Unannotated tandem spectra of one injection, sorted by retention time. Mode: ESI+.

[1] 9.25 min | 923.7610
# mass|Int. %
923.771|100.0
921.752|44.4
319.221|22.5
639.498|14.6
641.511|13.8
321.236|9.4
184.078|7.5
788.520|6.8
320.224|6.4
639.446|6.4
642.513|5.9
146.987|4.9
921.998|4.3
920.726|4.1
305.968|3.9
642.472|3.9
852.562|3.7
109.109|3.5
640.498|3.4
826.538|3.4
603.514|3.1
301.206|2.9

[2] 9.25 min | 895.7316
# mass|Int. %
895.734|100.0
184.076|47.8
826.531|32.0
643.467|30.2
319.224|24.7
767.465|20.0
827.532|16.9
146.983|13.4
644.480|12.4
613.488|9.8
614.489|9.6
853.615|9.3
768.460|8.9
643.408|8.1
893.701|7.6
321.241|6.9
615.496|6.8
641.514|6.7
639.495|5.9
599.503|5.6
640.490|5.3
611.459|5.3

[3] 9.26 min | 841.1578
# mass|Int. %
841.156|100.0
184.076|36.9
593.451|6.4
146.986|5.1
776.526|4.9
717.438|3.8
185.082|3.5
659.503|2.2
777.528|2.1
594.457|1.6
838.719|1.4
838.635|1.3
839.615|1.2
783.497|1.1
571.449|1.1
837.677|1.1
655.449|1.1
593.381|1.0
184.013|0.9
838.684|0.9
659.448|0.9
838.527|0.8

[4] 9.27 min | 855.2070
# mass|Int. %
855.205|100.0
184.076|11.6
853.621|5.7
669.481|1.3
146.984|1.0
357.066|0.9
355.068|0.9
356.069|0.9
788.511|0.9
852.548|0.6
729.447|0.6
299.070|0.6
605.447|0.6

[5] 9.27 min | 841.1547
# mass|Int. %
841.156|100.0
184.076|38.1
146.986|15.0
776.515|11.1
593.455|10.7
717.449|9.5
777.508|4.1
594.455|3.1
839.596|2.9
185.077|2.8
839.516|2.7
571.470|2.6
184.033|2.3
718.424|2.1
783.517|1.8
593.381|1.7
671.494|1.7
837.699|1.7
712.504|1.5
659.477|1.5
661.446|1.5
785.483|1.4

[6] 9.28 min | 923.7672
# mass|Int. %
923.767|100.0
921.750|50.8
319.225|12.8
639.511|11.7
640.505|8.6
146.986|7.9
541.117|6.2
641.517|5.6
788.487|5.6
856.210|5.4
184.077|5.3
321.235|4.6
641.491|4.5
605.426|4.3
640.471|3.9
305.984|3.7
920.743|3.5
599.515|3.4
305.958|3.4
626.479|3.3
320.213|3.3
605.555|3.2

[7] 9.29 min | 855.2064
# mass|Int. %
855.207|100.0
184.076|9.9
853.624|9.3
669.488|1.8
146.986|1.6
356.068|1.4
357.067|1.1
355.075|1.0
788.529|0.7
852.559|0.7
359.033|0.7
299.062|0.7
793.477|0.7
670.486|0.6
605.455|0.6
371.103|0.6
223.066|0.5
789.532|0.5

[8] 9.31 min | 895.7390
# mass|Int. %
895.732|100.0
826.542|49.5
767.460|37.7
319.224|37.0
643.462|35.7
146.986|34.8
827.544|24.0
768.469|23.6
644.472|22.7
184.073|19.9
853.620|14.8
828.541|12.5
893.651|12.4
613.472|10.5
893.728|10.0
611.454|7.6
615.477|7.5
639.489|7.3
621.494|7.2
854.637|6.4
643.386|5.8
577.520|5.7

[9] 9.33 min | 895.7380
# mass|Int. %
895.737|100.0
643.464|36.5
826.538|34.5
319.220|24.8
767.461|20.2
768.458|19.2
644.482|18.2
827.534|14.6
853.634|12.5
854.635|12.4
146.985|12.0
613.475|11.9
184.078|10.3
614.492|7.9
639.494|7.1
321.237|6.6
828.576|6.5
643.390|6.3
641.516|6.2
893.696|5.7
853.550|5.5
320.228|5.4

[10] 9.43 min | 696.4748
# mass|Int. %
560.496|100.0
561.503|26.3
562.496|13.4
561.392|10.2
560.402|8.5
264.279|6.3
514.469|6.0
560.313|4.9
347.192|4.4
625.486|4.3
211.206|4.0
567.455|3.8
164.922|3.7
669.614|3.7

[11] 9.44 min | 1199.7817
# mass|Int. %
1199.786|100.0
826.530|11.1
146.990|7.7
777.522|7.5
776.555|5.7
750.491|5.6
751.514|5.0
560.503|4.5
894.505|4.5
802.546|4.2
226.943|4.0
345.888|3.9
827.546|3.8
1197.745|3.8
730.443|3.7
787.330|3.7

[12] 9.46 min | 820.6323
# mass|Int. %
820.625|100.0
184.077|69.6
146.987|19.1
750.496|7.6
751.525|7.0
567.437|6.6
691.420|6.3
567.407|5.9
216.925|5.7
750.409|4.7
568.452|4.6
635.490|4.4
818.592|4.3
125.008|4.2
641.472|4.2
545.466|3.9
631.469|3.9
692.437|3.9
587.460|3.7
185.081|3.6
135.115|3.5
158.960|3.5

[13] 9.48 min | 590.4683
# mass|Int. %
590.474|100.0
348.250|42.3
588.458|9.6
587.427|6.0
164.925|5.9
487.371|5.8
556.524|4.9
587.359|4.9
348.217|4.7
349.231|4.7
587.543|4.4
236.220|4.3
588.559|4.2
109.095|3.9
488.391|3.8
336.285|3.8
132.132|3.4
243.184|3.3
305.129|3.3
377.270|3.3
333.236|3.2

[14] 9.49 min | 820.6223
# mass|Int. %
820.628|100.0
184.074|56.3
567.440|24.3
750.501|20.5
751.519|13.5
146.986|12.6
568.431|10.1
691.434|9.7
545.440|9.1
626.586|7.4
184.041|6.6
763.488|5.3
751.431|5.2
692.422|4.8
125.008|4.7
435.196|4.5
817.635|4.1
643.450|4.1
625.514|3.9
158.963|3.8
224.117|3.6
631.476|3.6

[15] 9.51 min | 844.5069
# mass|Int. %
776.514|100.0
593.455|73.9
146.986|68.8
717.438|61.3
777.515|54.0
594.456|31.8
184.075|27.5
718.443|23.1
778.525|16.2
719.441|11.3
571.472|10.8
776.425|9.6
842.575|9.3
777.439|9.1
841.173|9.1
595.458|8.5
158.972|8.3
659.516|8.0
147.989|7.3
593.315|7.3
413.201|7.1
663.495|7.1

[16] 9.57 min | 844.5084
# mass|Int. %
146.984|100.0
776.523|97.6
593.454|75.9
717.451|65.1
594.461|43.6
777.520|41.8
718.460|21.8
184.071|21.4
594.388|21.3
571.450|18.1
777.436|16.4
226.937|16.2
158.969|15.4
572.482|13.2
778.505|12.4
779.564|10.0
719.428|9.4
776.372|9.4
842.578|9.4
237.223|8.9
573.462|8.4
841.522|8.4

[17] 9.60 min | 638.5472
# mass|Int. %
638.543|100.0
574.519|32.1
236.239|11.9
574.416|7.1
635.487|5.6
216.920|4.9
610.562|4.6
154.165|4.4
250.257|4.4
264.270|4.2
555.848|4.2
340.179|4.2
364.337|4.1
313.277|4.0
635.536|4.0

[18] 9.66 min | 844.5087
# mass|Int. %
776.519|100.0
593.451|91.9
146.986|84.4
777.520|54.5
717.445|52.1
718.449|44.5
594.455|37.4
571.471|33.1
184.073|20.6
718.401|15.5
777.466|15.4
778.523|14.0
237.221|13.5
489.239|11.7
581.443|10.3
776.380|9.8
842.620|9.5
158.960|8.6
595.444|8.3
571.328|8.0
571.374|7.9
572.462|7.6

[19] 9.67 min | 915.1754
# mass|Int. %
915.179|100.0
776.519|12.9
777.523|11.1
593.445|9.9
146.984|8.9
594.458|6.8
717.442|6.3
911.771|4.6
718.454|4.3
912.749|4.0
849.689|3.8
850.694|3.0
226.944|3.0
595.466|2.8
777.442|2.5
717.390|2.3
849.610|2.2
718.388|2.2
913.655|1.9
571.459|1.7
735.565|1.7
911.604|1.6

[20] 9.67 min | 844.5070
# mass|Int. %
776.518|100.0
146.985|84.6
717.446|68.3
593.451|61.5
777.525|35.3
594.448|27.9
718.449|26.6
717.361|21.5
776.433|21.2
226.954|19.2
184.075|18.3
778.539|11.9
571.482|11.5
719.444|10.9
594.394|10.3
158.965|9.5
776.327|8.3
777.441|8.3
571.429|8.0
776.385|8.0
592.431|7.5
844.499|7.1

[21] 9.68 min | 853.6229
# mass|Int. %
853.625|100.0
184.077|35.0
146.985|33.7
669.465|20.6
670.481|20.3
793.469|13.1
788.532|8.2
794.464|7.0
794.503|6.5
729.436|6.4
669.319|6.3
670.442|6.3
605.457|6.3
671.485|6.0
850.695|5.5
583.469|5.5
647.518|4.8
581.473|4.6
851.659|4.6
489.214|4.5
851.600|4.5
730.429|4.2

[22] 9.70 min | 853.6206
# mass|Int. %
853.624|100.0
146.986|16.2
184.075|16.1
669.484|15.2
461.301|9.9
670.484|8.6
794.483|7.8
793.488|7.6
669.424|6.9
850.675|4.7
729.438|4.2
605.433|4.2
788.480|4.2
788.537|3.8
851.649|3.8
849.570|3.3
795.481|3.2
671.518|3.0
643.472|2.8
670.419|2.8
105.080|2.7
647.409|2.7

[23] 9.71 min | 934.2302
# mass|Int. %
931.225|100.0
932.226|74.6
930.228|48.6
934.228|18.3
800.515|9.5
931.066|8.2
930.086|5.9
226.948|5.6
929.231|5.3
146.987|4.3
741.465|4.2
930.964|3.3
741.430|3.2
158.965|3.0
931.568|2.8
932.006|2.8
802.527|2.7
801.516|2.4
617.432|2.4
619.468|2.4
875.672|2.3
867.668|2.2

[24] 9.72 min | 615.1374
# mass|Int. %
615.137|100.0
357.066|5.3
301.057|3.1
285.011|3.1
239.098|3.0
299.061|2.8
356.073|2.7
241.094|2.5
358.064|2.3
167.059|2.1
300.061|2.1
240.096|2.0
355.067|1.9
420.990|1.7
287.005|1.5
359.062|1.2
286.013|1.1
169.052|1.0
421.999|0.9
346.973|0.9
305.015|0.8
221.086|0.8

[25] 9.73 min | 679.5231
# mass|Int. %
679.523|100.0
184.078|10.7
676.501|3.0
615.133|2.2
677.443|1.9
676.579|1.9
613.482|1.8
613.437|1.4
677.516|1.3
124.976|1.3
611.473|1.1
225.135|1.0
614.474|1.0
440.312|1.0
616.103|1.0
177.156|0.9
315.107|0.9
301.204|0.9
327.214|0.9
649.417|0.8

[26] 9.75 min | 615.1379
# mass|Int. %
615.137|100.0
357.067|6.7
239.093|3.7
355.065|3.6
241.094|3.2
358.066|2.9
167.061|2.9
300.063|2.9
285.009|2.8
287.008|2.8
356.072|2.8
420.994|2.6
240.096|2.6
301.063|2.2
299.065|1.8
303.017|1.7
305.015|1.6
168.058|1.6
417.039|1.5
421.989|1.5
286.017|1.4
613.475|1.1

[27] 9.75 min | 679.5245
# mass|Int. %
679.522|100.0
184.076|13.3
676.493|5.6
551.322|2.6
495.263|2.5
551.303|2.1
658.519|1.9
663.429|1.9
608.433|1.8
614.463|1.8
659.525|1.8
677.504|1.7
185.076|1.4
676.563|1.4
607.389|1.4
657.506|1.4
327.224|1.3
104.084|1.3
178.020|1.2

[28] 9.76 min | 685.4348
# mass|Int. %
685.432|100.0

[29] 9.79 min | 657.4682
# mass|Int. %
589.475|100.0
590.470|23.4
590.406|10.7
589.346|8.0
590.355|7.4
439.203|5.8
287.013|5.6
655.459|5.5
223.087|5.4
358.993|5.4
589.275|5.4
624.585|5.3

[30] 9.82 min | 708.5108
# mass|Int. %
551.326|100.0
495.261|90.8
607.389|89.5
184.075|57.8
496.268|43.5
663.452|34.5
552.333|31.0
608.379|26.5
639.490|25.3
664.441|24.1
439.208|15.6
640.491|15.4
185.080|11.9
551.229|10.3
186.078|10.1
497.264|9.5
705.542|9.5
496.190|9.0
495.143|8.2
640.445|8.0
608.331|7.5
644.541|7.4

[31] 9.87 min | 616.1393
# mass|Int. %
616.144|100.0
614.548|34.4
311.250|18.9
614.494|18.4
420.988|11.7
357.055|11.6
286.012|10.3
300.067|10.3
241.093|9.9
614.440|9.7
287.011|8.5
585.525|8.5
549.450|8.4
217.938|8.2
339.305|8.0
355.064|7.9
164.914|7.6
299.056|7.5
418.957|7.5

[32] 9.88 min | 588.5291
# mass|Int. %
588.525|100.0
586.303|3.5
585.447|2.6
586.552|2.6

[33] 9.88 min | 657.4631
# mass|Int. %
589.478|100.0
655.527|75.5
588.528|71.0
590.483|41.8
589.538|36.2
590.530|16.6
589.411|13.8
588.413|11.3
655.380|8.2
589.370|8.0
654.506|7.8
301.208|7.5
655.342|6.5
279.228|6.2
319.178|5.6
299.190|5.4
376.339|5.2

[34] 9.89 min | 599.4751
# mass|Int. %
599.476|100.0
597.459|20.5
597.403|10.5
158.971|6.5
283.169|6.0
327.222|5.3
255.109|4.0
313.192|4.0
109.101|3.7

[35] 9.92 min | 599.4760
# mass|Int. %
599.474|100.0
283.174|6.3
597.456|5.6
597.418|5.0
326.181|3.7
256.181|3.2
257.099|2.9
597.532|2.9
288.169|2.8
327.203|2.8
200.127|2.7
327.178|2.7
463.363|2.7

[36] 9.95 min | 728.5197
# mass|Int. %
685.435|100.0
686.435|51.7
184.077|26.4
687.445|12.9
146.984|5.9
521.454|2.5
185.081|2.3
726.504|2.2
726.463|2.1
543.421|2.1

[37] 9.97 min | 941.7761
# mass|Int. %
941.775|100.0
146.983|27.5
226.952|24.1
802.543|22.1
365.266|21.9
825.652|18.8
875.718|18.8
743.458|11.4
876.721|11.1
939.721|11.1
619.468|10.6
743.391|9.8
221.120|9.5
659.529|9.1
277.213|8.8
686.541|8.7
685.536|8.6
803.544|7.8
923.673|7.8
938.792|7.6
337.191|7.1
619.386|6.8

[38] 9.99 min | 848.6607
# mass|Int. %
848.658|100.0
146.985|11.7
594.456|7.4
593.445|6.1
777.518|5.4
184.070|5.1
776.513|5.0
717.453|4.7
158.967|4.6
669.484|4.5
793.488|4.0
719.447|3.7
718.453|3.6
226.956|3.1
669.396|2.9
571.477|2.9
778.497|2.8
572.486|2.7
719.413|2.2
595.454|2.1
717.402|1.9
776.399|1.9

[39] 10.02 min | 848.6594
# mass|Int. %
848.658|100.0
146.982|11.1
593.445|10.7
776.524|7.7
184.078|7.4
777.540|7.3
718.441|6.7
669.486|6.6
717.428|5.1
778.527|4.6
158.967|4.3
669.458|4.2
226.958|3.7
719.457|3.7
594.421|3.7
665.516|3.0
572.457|2.9
670.467|2.8
164.996|2.8
595.486|2.7
845.603|2.6
641.575|2.5

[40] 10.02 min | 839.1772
# mass|Int. %
839.176|100.0
146.985|17.8
837.663|13.0
837.600|11.7
776.538|11.6
184.072|11.5
355.071|9.3
835.663|8.2
594.468|8.1
837.548|7.9
216.931|7.5
166.019|7.3
360.032|7.0
226.951|6.0
593.463|5.6
359.029|5.2
565.419|5.0
772.653|5.0
180.113|4.9
357.063|4.8
301.065|4.7
517.427|4.7

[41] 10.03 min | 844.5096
# mass|Int. %
776.516|100.0
593.439|61.9
146.983|58.7
841.178|53.4
777.523|53.2
717.449|45.2
842.172|43.9
594.452|41.7
718.452|36.1
717.384|20.9
184.076|19.8
777.477|19.8
571.471|17.4
778.503|16.3
226.953|13.3
776.387|10.4
595.449|10.0
718.389|10.0
840.172|9.9
158.970|9.1
777.368|9.1
841.536|8.6

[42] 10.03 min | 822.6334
# mass|Int. %
822.637|100.0
643.458|23.1
146.985|16.2
184.076|12.6
767.470|10.5
621.497|8.6
644.470|5.7
264.267|4.7
643.343|3.9
567.448|3.5
768.447|3.2
646.601|2.7
751.512|2.6
693.445|2.5
175.153|2.4
621.390|2.2
513.201|2.1
628.578|2.1
685.431|2.0
303.198|2.0
135.120|2.0
753.586|2.0

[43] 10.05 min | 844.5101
# mass|Int. %
776.519|100.0
593.453|84.6
146.987|66.1
717.447|42.5
594.459|36.9
777.515|36.5
718.447|31.6
841.175|22.1
842.176|18.1
571.462|16.1
778.542|11.4
184.068|10.6
594.384|10.4
841.531|9.9
593.357|9.8
718.332|8.7
841.122|8.3
595.466|8.2
158.965|7.6
595.428|7.6
476.318|6.9
842.625|6.7

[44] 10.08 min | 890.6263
# mass|Int. %
822.643|100.0
823.645|42.8
824.637|16.1
826.528|13.5
146.987|12.9
643.474|10.3
767.448|10.2
823.534|7.1
518.346|6.3
824.525|6.0
226.952|5.6
164.999|4.6
644.430|4.6
886.702|4.5
824.467|4.2
844.639|4.2
853.616|3.7
621.487|3.7
184.073|3.6
823.372|3.6
822.418|3.5
845.634|3.5

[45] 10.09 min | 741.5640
# mass|Int. %
184.075|100.0
741.564|63.1
487.340|28.5
195.096|14.1
739.548|13.6
146.985|11.1
95.092|8.5
603.512|8.3
487.276|8.3
185.082|8.1
533.461|7.4
184.036|6.4
488.350|6.2
685.439|5.5
604.491|5.5
738.515|5.1
603.398|5.1
679.414|4.5
569.422|4.5
200.951|4.1
534.471|4.1
555.428|4.0

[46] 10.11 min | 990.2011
# mass|Int. %
990.197|100.0
852.555|6.5
793.501|5.5
853.555|3.8
850.650|3.5
849.670|3.5
158.965|3.4
987.818|3.4
855.631|3.2
854.556|3.2
923.755|3.1
853.500|3.0
854.630|2.7
985.777|2.7
669.476|2.7
822.633|2.7
921.755|2.5
987.728|2.5
715.523|2.4
593.457|2.4
803.498|2.4
216.900|2.3

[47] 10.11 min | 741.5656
# mass|Int. %
741.561|100.0
184.077|97.1
195.101|35.7
487.338|34.2
603.492|17.0
146.991|14.8
465.361|14.7
739.556|14.2
569.457|10.7
738.504|10.7
556.444|10.2
555.443|9.0
739.450|8.8
121.107|8.2
488.336|8.1
459.297|7.8
487.263|7.6
185.077|7.4
679.433|7.4
547.478|7.2
459.331|7.1
489.340|6.9

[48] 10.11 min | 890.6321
# mass|Int. %
822.646|100.0
823.652|38.4
824.657|17.9
822.554|14.4
826.527|12.2
146.988|11.8
887.695|9.6
226.952|7.4
643.474|7.1
767.469|5.6
768.471|4.9
164.917|4.9
158.967|4.8
825.664|4.7
887.643|4.6
822.450|4.4
824.537|4.2
823.486|4.2
844.649|4.2
827.543|4.1
888.670|4.0
853.619|3.8

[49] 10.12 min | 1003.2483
# mass|Int. %
1003.249|100.0
355.071|6.2
802.525|4.7
359.030|3.6
800.537|3.2
357.068|2.9
299.063|2.8
226.951|2.5
371.092|2.4
356.056|2.2
300.063|2.1
158.968|1.9
146.988|1.9
360.034|1.9
431.082|1.6
801.511|1.5
301.053|1.5
373.095|1.4
285.016|1.4
429.093|1.3
284.986|1.3
619.487|1.3

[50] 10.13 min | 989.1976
# mass|Int. %
989.195|100.0
852.520|2.4
849.660|2.2
986.712|2.2
822.647|1.9
726.486|1.6
788.519|1.6
850.650|1.6
822.594|1.6
793.496|1.5
986.834|1.5
853.586|1.5
921.695|1.5
923.728|1.4
853.500|1.4
922.738|1.3
921.744|1.3
987.603|1.3
854.673|1.3
717.436|1.2
848.635|1.2
669.485|1.2

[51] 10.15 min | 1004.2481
# mass|Int. %
1004.247|100.0
802.541|4.4
226.952|3.7
357.067|3.6
355.069|3.0
803.531|2.4
373.094|2.4
356.077|2.1
743.450|2.1
300.066|2.0
800.526|2.0
372.106|1.9
299.060|1.8
430.073|1.4
359.042|1.3
371.118|1.3
359.081|1.3
864.696|1.2
225.065|1.2
158.968|1.2
223.067|1.2
431.089|1.1

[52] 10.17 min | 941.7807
# mass|Int. %
941.776|100.0
226.948|40.7
146.984|30.7
875.730|28.3
803.543|26.8
743.461|21.0
939.742|19.7
939.778|18.8
825.641|13.8
597.492|13.1
876.727|12.8
875.604|12.7
659.508|12.6
803.499|11.2
660.500|10.4
365.273|10.3
802.538|9.9
405.302|9.8
598.491|9.6
811.623|9.3
216.925|9.2
804.528|9.0

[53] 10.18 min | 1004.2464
# mass|Int. %
1004.247|100.0
802.545|14.9
226.958|8.1
743.453|7.1
800.503|6.4
803.556|5.5
619.474|5.4
146.991|5.3
431.090|5.0
357.079|4.9
359.042|4.4
158.970|4.2
216.932|4.2
285.004|3.9
447.125|3.3
301.051|3.2
355.079|3.1
620.485|3.1
256.222|2.9
802.395|2.9
1001.707|2.9
867.622|2.9

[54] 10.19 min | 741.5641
# mass|Int. %
184.077|100.0
741.569|69.7
555.417|8.0
146.982|7.6
459.301|7.5
461.279|6.7
487.320|6.5
195.106|4.9
167.068|4.1
195.079|4.0
603.472|4.0
327.203|3.8
489.348|3.7
521.457|3.7
597.452|3.5
534.466|3.5
739.575|3.5
617.509|3.4
569.462|3.3
556.429|3.2
602.532|3.1
192.118|3.0

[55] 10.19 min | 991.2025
# mass|Int. %
989.186|100.0
923.769|9.6
855.678|8.5
853.618|8.0
717.545|6.9
989.057|6.7
854.651|6.4
352.899|6.0
617.501|5.7
988.976|5.6
924.719|5.5
989.685|5.3
853.570|5.2
987.648|5.2
158.967|5.1
851.554|5.1
715.559|5.0
175.161|5.0
568.410|5.0

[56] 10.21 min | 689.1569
# mass|Int. %
689.158|100.0
617.512|9.1
618.518|8.3
686.439|7.9
359.028|6.4
360.030|6.0
361.025|5.8
685.433|4.9
225.048|3.5
239.098|3.4
687.446|3.1
431.080|2.9
167.060|2.6
240.094|2.6
619.519|2.6
355.065|2.6
356.074|2.5
357.052|1.9
362.028|1.9
429.081|1.8
420.995|1.7
299.058|1.5

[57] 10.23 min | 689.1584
# mass|Int. %
689.156|100.0
618.516|6.6
361.026|5.9
617.508|5.6
360.028|3.9
686.442|3.8
685.441|2.9
239.096|2.8
359.024|2.8
225.044|2.4
357.066|2.3
431.085|2.2
619.508|1.7
167.057|1.7
355.066|1.3
356.069|1.3
430.087|1.3
241.090|1.2
226.045|1.2
285.011|1.1
432.083|1.1
301.056|1.1

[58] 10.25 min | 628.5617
# mass|Int. %
628.569|100.0
361.263|5.9
241.107|4.7
258.072|4.7

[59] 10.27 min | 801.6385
# mass|Int. %
184.076|100.0
801.641|52.7
619.467|42.6
146.985|33.9
743.467|21.2
620.476|16.1
433.292|15.6
617.453|15.6
597.483|12.3
341.213|8.8
744.465|8.6
434.291|7.8
741.450|7.5
799.612|7.3
387.248|6.8
431.268|6.1
618.467|5.5
369.236|4.5
621.482|4.4
95.091|3.4
133.107|3.3
185.085|3.2

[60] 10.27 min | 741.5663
# mass|Int. %
184.077|100.0
741.562|58.4
461.303|21.6
462.305|9.6
195.090|7.1
533.454|6.8
617.514|6.4
485.327|6.0
167.074|5.5
597.472|5.4
487.323|4.6
459.278|4.4
460.323|4.4
146.990|4.1
459.309|4.1
575.503|4.0
555.456|3.9
237.218|3.8
185.078|3.4
739.512|3.3
97.060|3.2
183.990|3.2

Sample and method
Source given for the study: animalia
Acquired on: maXis
Preparation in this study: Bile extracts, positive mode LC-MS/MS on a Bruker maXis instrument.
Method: positive mode LC-MS/MS, maXis
Material: bile
Dataset: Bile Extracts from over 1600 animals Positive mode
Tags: Bile Acids, Animals, Bile Salts
